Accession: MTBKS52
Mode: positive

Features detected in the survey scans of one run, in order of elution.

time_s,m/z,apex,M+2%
933,662.669,3.1e1,-
933,546.513,2.9e1,-
933,506.481,2.7e1,-
933,567.576,2.6e1,-
933,616.589,2.4e1,-
933,702.682,1.4e1,-
933,167.992,1.2e1,-
933,102.097,1.2e1,-
933,302.906,1.0e1,-
933,728.706,1.0e1,-
933,498.514,2.6e1,-
933,645.633,2.2e1,-
933,598.540,2.2e1,-
933,607.621,1.9e1,-
933,113.965,1.6e1,-
933,124.083,3.7e0,-
934,510.510,3.9e1,-
934,678.695,2.2e1,-
934,100.961,1.6e1,-
934,682.642,1.4e1,-
934,591.579,3.0e1,-
934,587.556,1.3e1,-
934,240.891,1.2e1,-
934,471.471,8.1e0,-
935,563.555,2.6e1,-
935,656.619,2.3e1,-
935,642.617,2.2e1,-
935,256.923,1.8e1,-
935,507.483,1.3e1,-
935,111.774,7.1e0,-
935,145.960,4.0e1,-
935,558.506,2.1e1,-
935,124.091,6.1e0,-
936,596.616,3.5e1,-
936,662.648,3.3e1,-
936,660.657,2.6e1,-
936,535.527,2.1e1,-
936,569.585,1.7e1,-
936,622.630,3.9e1,-
936,101.513,2.6e1,-
